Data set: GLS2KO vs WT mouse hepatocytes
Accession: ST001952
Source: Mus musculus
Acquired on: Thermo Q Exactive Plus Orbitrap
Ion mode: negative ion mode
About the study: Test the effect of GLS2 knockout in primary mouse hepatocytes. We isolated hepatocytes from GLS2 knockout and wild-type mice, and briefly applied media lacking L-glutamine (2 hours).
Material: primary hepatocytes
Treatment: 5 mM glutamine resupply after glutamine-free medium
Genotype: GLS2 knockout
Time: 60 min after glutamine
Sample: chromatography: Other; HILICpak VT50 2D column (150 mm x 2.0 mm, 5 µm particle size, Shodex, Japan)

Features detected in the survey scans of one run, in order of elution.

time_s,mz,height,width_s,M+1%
822,116.0255,1.3e5,346,-
822,127.6025,9.2e4,8,-
822,99.0495,5.3e4,4,-
822,75.0750,3.6e4,5,-
822,276.3281,2.9e4,3,-
825,110.0360,1.9e5,31,-
825,323.9717,1.4e5,263,-
825,345.9742,1.1e5,210,-
825,126.8583,1.0e5,27,-
825,157.0520,4.1e4,10,-
825,121.0295,3.6e4,16,-
825,435.0790,3.2e4,4,-
825,105.0458,2.9e4,17,-
827,175.0805,1.1e5,433,-
827,113.0357,8.9e4,120,-
827,126.9519,8.3e4,9,-
827,143.0826,7.3e4,413,-
827,143.0363,4.8e4,22,-
827,157.0520,4.5e4,12,-
827,162.0772,3.1e4,16,-
828,116.0354,1.0e5,54,-
828,126.8587,9.6e4,10,-
828,100.9609,7.1e4,211,-
828,127.2546,4.1e4,17,-
828,371.2004,3.7e4,8,-
828,99.0501,3.7e4,5,-
828,98.8488,3.3e4,6,-
828,158.0472,3.3e4,15,-
828,276.3286,3.1e4,11,-
829,126.5563,6.8e4,9,-
829,98.8484,6.5e4,6,-
830,126.2135,1.2e5,4,-
830,126.9250,4.9e4,15,-
831,127.6018,1.2e5,10,-
832,126.9248,8.5e4,8,-
836,126.2136,1.3e5,9,-
836,75.0751,4.6e4,10,-
836,85.0844,3.2e4,9,-
839,126.9251,1.1e5,5,-
839,127.2549,4.4e4,3,-
840,127.6020,1.3e5,11,-
840,126.9256,1.2e5,7,-
840,126.8849,1.2e5,9,-
840,123.0564,4.1e4,23,-
841,126.9510,5.0e4,4,-
841,157.0519,3.4e4,4,-
842,126.9251,1.1e5,4,-
842,126.8581,9.6e4,10,-
842,340.9021,3.5e4,20,-
844,126.8853,1.2e5,6,-
844,126.9347,3.5e4,4,-
846,126.8588,7.5e4,4,-
846,68.0142,2.4e5,16,-
846,72.9931,1.3e5,18,-
846,127.6023,1.2e5,8,-
847,126.8750,3.0e4,9,-
850,127.2546,4.2e4,11,-
851,188.9055,4.9e4,76,-
851,96.0092,3.1e4,20,-
852,193.0354,6.3e4,41,-
852,126.8829,3.6e4,10,-
853,75.0751,3.8e4,4,-
853,372.6671,3.1e4,4,-
854,126.7595,2.3e5,4,-
854,126.2129,5.6e4,8,-
854,126.9349,3.3e4,4,-
854,158.0472,3.7e4,18,-
856,99.0496,7.9e4,4,-
856,277.2697,4.1e4,4,-
856,74.9422,3.9e4,12,-
856,276.3281,3.4e4,7,-
856,108.0455,3.1e4,62,-
856,144.0314,2.9e4,45,-
857,68.0142,2.1e5,11,7
857,72.9931,1.1e5,6,-
858,126.8587,7.6e4,6,-
860,126.8842,6.9e4,10,-
860,157.0520,3.9e4,9,-
862,126.8581,1.0e5,12,-
862,126.9245,6.7e4,4,-
862,126.2129,6.4e4,6,-
862,126.8865,6.7e4,5,-
862,130.0871,5.0e4,483,-
864,126.9254,9.3e4,6,-
864,126.9523,6.5e4,9,-
864,459.9468,3.4e4,3,-
866,126.8849,9.4e4,8,-
866,126.9243,5.8e4,4,-
866,121.0295,3.8e4,34,-
866,162.8818,3.0e4,4,-
867,126.0310,1.8e5,233,-
867,370.9128,6.3e4,68,-
867,127.2546,5.4e4,10,-
867,126.9348,4.3e4,4,-
867,147.0662,3.0e4,26,-
869,126.8752,4.4e4,4,-
869,158.0471,3.1e4,3,-
870,143.0363,5.4e4,223,-
870,121.0295,3.6e4,79,-
871,127.6018,1.3e5,22,-
871,72.9931,1.2e5,12,-
871,99.0496,4.2e4,7,-
873,126.9255,1.2e5,7,-
874,126.8845,8.3e4,7,-
874,126.8856,6.8e4,6,-
875,126.9250,1.1e5,8,-
876,126.9510,5.3e4,4,-
877,126.2133,1.4e5,6,-
877,145.0618,1.4e5,45,-
878,127.0521,1.7e5,10,-
878,127.6023,1.4e5,13,-
880,134.0471,1.7e5,62,-
880,186.0771,5.1e4,248,-
880,119.0363,4.5e4,200,-
880,105.0458,3.0e4,11,-
881,68.0142,2.5e5,77,-
881,128.0352,2.5e5,194,-
881,110.0360,1.7e5,133,-
881,72.9931,1.3e5,5,-
881,116.0354,1.1e5,141,-
881,118.0412,5.0e4,65,-
881,372.6660,3.4e4,20,-
881,112.0405,2.9e4,66,-
881,75.0754,2.9e4,7,-
882,126.2137,1.1e5,6,-
882,126.8589,6.0e4,8,-
883,126.9506,4.1e4,7,-
884,328.9101,5.1e4,111,-
884,127.2547,4.0e4,20,-
885,66.0097,3.1e4,6,-
886,126.9356,3.8e4,5,-
887,126.8842,5.5e4,11,-
887,126.9257,5.1e4,7,-
887,158.0473,3.4e4,6,-
888,91.0037,2.5e5,6,-
888,173.1012,1.1e5,470,-
888,98.8485,7.3e4,6,-
890,127.0521,2.3e5,6,-
890,371.2006,4.5e4,8,-
890,74.9423,4.4e4,6,-
890,276.3288,3.7e4,14,-
890,84.9242,3.1e4,10,-
890,144.0315,3.0e4,37,-
891,127.6019,1.4e5,4,-
891,126.8580,9.6e4,11,-
892,198.0537,8.9e4,24,-
892,157.0519,4.0e4,4,-
894,126.9256,9.0e4,6,-
894,126.8852,7.7e4,6,-
895,126.7596,2.4e5,6,-
896,126.9247,9.7e4,5,-
896,126.8843,9.0e4,6,-
898,126.9346,3.3e4,14,-
899,126.9519,6.9e4,16,-
899,126.8751,3.7e4,4,-
902,98.8484,5.7e4,9,-
902,74.9423,4.1e4,9,-
902,157.0519,3.9e4,3,-
902,77.0130,3.6e4,46,-
902,371.2001,3.1e4,9,-
902,110.0248,3.0e4,3,-
903,126.2134,1.3e5,9,-
903,277.2695,3.3e4,31,-
903,126.8851,1.3e5,6,-
903,127.6016,1.1e5,8,-
903,126.9255,1.0e5,4,-
903,126.9345,3.7e4,16,-
903,126.8756,3.3e4,9,-
905,158.0822,1.3e5,204,-
905,126.8582,1.0e5,4,-
905,126.5562,6.9e4,8,-
905,127.2546,4.5e4,18,-
905,157.0520,3.7e4,9,-
905,233.1547,2.9e4,42,-
906,91.0302,5.6e4,20,-
906,186.1136,4.4e4,70,-
906,133.0520,3.7e4,43,-
907,74.9426,3.1e4,8,-
909,127.2552,3.6e4,6,-
912,126.9520,8.3e4,11,-
912,158.0472,3.7e4,26,-
913,118.0412,4.2e4,147,-
913,126.8756,3.4e4,9,-
914,127.6027,6.4e4,6,-
914,130.0407,5.3e4,16,-
916,188.0929,4.6e4,18,-
916,157.0520,4.6e4,16,-
916,121.0522,2.9e4,71,-
917,126.8751,3.4e4,6,-
918,126.7598,1.9e5,4,-
921,126.9247,5.9e4,4,-
922,91.0302,5.8e4,20,-
922,126.9250,9.4e4,7,-
922,126.8840,6.9e4,4,-
922,126.8755,3.1e4,5,-
923,127.6024,1.1e5,5,-
923,126.2137,1.1e5,10,-
923,126.8848,9.2e4,6,-
923,126.9348,4.2e4,6,-
926,126.9518,7.3e4,7,-
926,130.0407,5.0e4,48,-
926,126.8579,4.5e4,7,-
926,330.8677,3.5e4,39,-
927,126.5562,6.4e4,23,-
927,158.0472,3.1e4,21,-
929,126.8593,5.8e4,7,-
929,127.0520,1.6e5,5,-
929,126.2139,1.1e5,11,-
929,127.6017,1.1e5,9,-
932,126.9255,6.1e4,4,-
932,126.8752,3.8e4,11,-
933,126.8847,9.4e4,4,-
933,126.8584,8.8e4,29,-
934,126.9246,1.1e5,3,-
935,127.6017,9.3e4,5,-
935,126.8839,8.4e4,5,-
935,98.8483,4.6e4,7,-
935,99.0495,4.2e4,8,-
935,75.0750,3.2e4,6,-
935,277.2698,2.9e4,5,-
935,91.0302,5.7e4,10,-
935,157.0520,4.2e4,8,-
935,276.3283,3.1e4,6,-
936,127.0519,2.1e5,3,-
937,127.2547,3.8e4,8,-
938,126.9261,5.6e4,11,-
939,126.9518,8.4e4,8,-
940,127.6022,1.4e5,6,-
940,126.2133,1.3e5,11,-
941,157.0520,3.7e4,16,-
942,126.8752,3.2e4,15,-
943,72.9931,1.2e5,22,-
944,126.7599,1.1e5,4,-
944,127.6016,8.5e4,5,-
944,126.2140,8.5e4,5,-
950,126.9519,9.1e4,11,-
950,127.6024,1.0e5,5,-
950,126.2133,1.0e5,5,-
950,273.0380,5.8e4,16,-
951,68.0142,2.2e5,13,-
951,72.9931,1.1e5,17,-
951,86.0077,6.5e4,137,-
951,127.2546,3.3e4,9,-
952,126.8845,7.0e4,4,-
952,126.8845,4.9e4,10,-
953,126.9347,3.6e4,3,-
953,121.0295,3.3e4,19,-
954,126.2139,9.1e4,4,-
956,126.8581,9.7e4,3,-
956,126.9245,6.8e4,9,-
956,398.9077,4.4e4,3,-
956,398.8553,4.3e4,128,-
956,126.9345,3.6e4,3,-
956,446.0274,3.0e4,29,-
956,120.0204,3.0e4,24,-
956,112.9993,2.9e4,3,-
957,310.0522,9.0e4,102,-
957,157.0520,3.1e4,7,-
959,99.0496,5.0e4,6,-
959,75.0751,4.0e4,8,-
959,277.2698,3.9e4,7,-
960,127.0522,1.6e5,3,-
960,127.6024,1.1e5,12,-
960,126.2132,1.1e5,7,-
960,98.8483,6.2e4,5,-
960,74.9422,5.2e4,5,-
960,276.3282,5.0e4,5,-
960,127.2546,4.6e4,16,-
960,112.8628,3.5e4,9,-
960,84.9241,3.3e4,10,-
960,371.1994,3.2e4,5,-
962,126.8585,7.9e4,23,-
962,126.9257,6.2e4,10,-
962,126.9348,3.4e4,6,-
963,126.8850,9.4e4,5,-
963,91.0302,5.7e4,26,-
963,126.9511,5.5e4,4,-
964,126.9249,1.3e5,6,-
964,126.8860,6.3e4,3,-
965,126.7591,2.6e5,4,-
966,126.8585,7.0e4,10,-
967,134.0472,1.6e5,107,-
967,72.9931,9.1e4,7,-
968,127.0519,1.8e5,5,-
968,158.0472,3.0e4,20,-
969,126.7591,2.5e5,3,-
970,126.9252,7.3e4,3,-
970,127.2547,3.5e4,15,-
970,126.7594,2.1e5,6,-
970,127.6018,1.0e5,7,-
970,126.2139,1.0e5,8,-
972,126.9515,7.6e4,12,-
972,85.0844,2.9e4,5,-
973,127.6023,8.8e4,5,-
973,126.2133,8.7e4,5,-
973,157.0520,3.5e4,11,-
974,126.9520,7.2e4,4,-
974,324.0938,3.8e4,27,-
977,75.0750,4.2e4,10,-
977,74.9422,4.1e4,6,-
977,72.9931,9.6e4,15,-
979,292.7733,2.1e5,46,-
979,264.8171,7.1e4,36,-
980,126.7599,9.8e4,6,-
980,126.8582,6.1e4,4,-
983,159.0106,2.4e5,3,-
983,213.0494,1.9e5,3,-
983,180.9731,1.8e5,12,-
983,102.9568,1.5e5,8,-
983,316.9481,1.3e5,5,-
983,113.9890,1.3e5,73,-
983,384.9359,4.7e4,25,-
983,104.9539,4.6e4,10,-
983,114.9899,3.7e4,66,-
983,126.9351,3.6e4,9,-
984,126.8847,7.1e4,8,-
985,126.7592,2.5e5,4,-
985,127.0520,1.6e5,5,-
986,126.2141,7.0e4,8,-
986,126.9249,6.6e4,7,-
986,158.0472,3.0e4,5,-
987,126.8582,6.4e4,19,-
987,186.8608,3.5e4,12,-
988,184.8637,1.4e5,12,-
988,157.0520,3.6e4,11,-
989,127.0520,1.6e5,3,-
989,406.0010,3.1e4,12,-
990,126.9511,5.2e4,6,-
990,78.9591,4.8e4,9,-
990,139.0513,4.2e4,90,-
991,72.9931,1.1e5,7,-
991,126.2139,8.5e4,4,-
991,101.0051,3.7e4,27,-
992,126.8852,6.5e4,7,-
992,91.0302,5.5e4,108,-
992,259.1299,5.2e4,18,-
992,169.0465,4.6e4,24,-
992,121.0295,3.4e4,47,-
992,158.0471,3.1e4,8,-
992,126.8755,3.0e4,9,-
992,126.8849,1.0e5,7,-
992,217.8359,1.0e5,457,-
992,170.0435,9.5e4,200,-
992,309.9712,9.4e4,20,-
992,126.9257,7.5e4,11,-
992,126.9519,7.0e4,5,-
992,386.0216,6.0e4,28,-
992,423.9645,5.9e4,32,-
992,377.9591,4.1e4,26,-
992,78.9591,4.1e4,3,-
992,122.9853,4.1e4,26,-
992,454.0089,3.6e4,28,-
992,173.0067,3.6e4,29,-
992,383.1150,3.5e4,16,-
992,325.0057,3.4e4,19,-
992,435.0792,3.2e4,15,-
992,445.9465,2.9e4,23,-
993,126.9251,6.5e4,7,-
995,75.0751,5.0e4,6,-
995,99.0496,4.6e4,8,-
995,98.8483,4.1e4,5,-
995,113.1083,3.9e4,6,-
996,85.0844,3.1e4,6,-
997,74.9423,4.5e4,8,-
997,112.8627,3.6e4,7,-
997,84.9241,3.1e4,7,-
998,127.0521,1.7e5,5,-
998,126.2131,6.3e4,9,-
1000,78.9591,4.9e4,16,-
1000,364.0396,3.6e4,18,-
1000,68.0142,2.2e5,33,-
1000,72.9931,1.2e5,11,-
1000,145.0618,6.3e4,71,-
1000,122.0250,3.3e4,38,-
1001,127.6019,8.5e4,12,-
1001,126.2138,8.2e4,9,-
1001,357.1042,3.0e4,22,-
1006,157.0519,3.2e4,11,-
1007,99.0496,4.3e4,7,-
1008,211.8827,1.4e5,103,-
1008,110.0360,1.3e5,169,-
1008,127.6020,8.0e4,6,-
1012,126.9254,6.8e4,4,-
1012,126.8579,6.6e4,8,-
1012,126.8851,6.3e4,6,-
1013,128.0352,2.5e5,105,-
1013,116.0353,8.8e4,9,-
1013,126.9246,8.6e4,5,-
1013,126.8838,6.1e4,4,-
1014,134.0471,1.5e5,9,-
1014,76.0121,9.7e4,94,-
1014,126.9344,3.4e4,10,-
1014,106.0411,2.5e5,59,-
1014,242.0646,2.2e5,193,-
1014,234.8986,7.7e4,23,-
1014,133.0520,4.0e4,138,-
1014,132.0568,3.5e4,120,-
1014,220.8873,3.3e4,25,-
1014,158.0472,3.1e4,56,-
1015,142.9961,1.5e5,459,-
